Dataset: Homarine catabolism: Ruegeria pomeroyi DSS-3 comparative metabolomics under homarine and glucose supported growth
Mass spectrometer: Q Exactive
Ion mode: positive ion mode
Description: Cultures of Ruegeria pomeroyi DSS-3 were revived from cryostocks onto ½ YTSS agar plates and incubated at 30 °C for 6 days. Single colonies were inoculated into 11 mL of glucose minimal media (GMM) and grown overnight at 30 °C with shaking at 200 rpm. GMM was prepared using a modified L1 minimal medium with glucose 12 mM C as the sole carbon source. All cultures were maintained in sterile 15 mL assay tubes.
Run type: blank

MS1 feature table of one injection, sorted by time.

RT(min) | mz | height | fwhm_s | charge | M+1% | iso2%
1.37 | 298.2013 | 5.9e4 | 13 | - | - | -
1.37 | 380.2430 | 5.8e4 | 5 | - | - | -
1.37 | 304.1904 | 5.6e4 | 18 | - | - | -
1.37 | 416.2427 | 5.3e4 | 9 | - | - | -
1.37 | 614.3001 | 4.6e4 | 7 | - | - | -
1.38 | 425.3106 | 1.4e5 | 14 | - | - | -
1.38 | 287.2004 | 1.1e5 | 13 | - | - | -
1.38 | 285.1849 | 9.7e4 | 28 | - | - | -
1.38 | 246.1983 | 8.6e4 | 11 | - | - | -
1.38 | 470.2238 | 7.9e4 | 16 | - | - | -
1.38 | 516.3735 | 7.2e4 | 11 | - | - | -
1.38 | 319.1903 | 7.1e4 | 23 | - | - | -
1.38 | 433.2413 | 6.9e4 | 12 | - | - | -
1.38 | 317.1748 | 5.8e4 | 14 | - | - | -
1.40 | 426.1969 | 1.3e5 | 9 | - | - | -
1.40 | 332.2219 | 1.1e5 | 20 | - | - | -
1.40 | 346.2387 | 8.8e4 | 14 | - | - | -
1.40 | 305.2110 | 7.9e4 | 15 | - | - | -
1.40 | 352.2112 | 7.7e4 | 18 | - | - | -
1.40 | 486.3283 | 7.2e4 | 15 | - | - | -
1.40 | 382.2434 | 6.7e4 | 8 | - | - | -
1.40 | 114.0665 | 6.6e4 | 8 | - | - | -
1.40 | 374.2326 | 6.2e4 | 14 | - | - | -
1.40 | 256.1649 | 4.2e4 | 8 | - | - | -
1.41 | 81.0454 | 1.6e5 | 103 | - | - | -
1.41 | 366.2848 | 1.4e5 | 20 | - | - | -
1.41 | 456.3170 | 1.4e5 | 17 | - | - | -
1.41 | 60.0582 | 1.3e5 | 22 | - | - | -
1.41 | 410.2284 | 1.2e5 | 24 | - | - | -
1.41 | 102.0666 | 9.1e4 | 13 | - | - | -
1.41 | 294.2062 | 9.0e4 | 35 | - | - | -
1.41 | 329.1746 | 6.6e4 | 17 | - | - | -
1.41 | 297.1482 | 5.2e4 | 12 | - | - | -
1.43 | 396.2593 | 1.1e5 | 17 | - | - | -
1.43 | 390.2653 | 9.3e4 | 21 | - | - | -
1.43 | 360.2380 | 7.2e4 | 9 | - | - | -
1.43 | 362.1808 | 7.1e4 | 18 | - | - | -
1.43 | 192.1748 | 5.9e4 | 9 | - | - | -
1.43 | 506.2598 | 5.6e4 | 6 | - | - | -
1.44 | 458.3329 | 1.1e5 | 16 | - | - | -
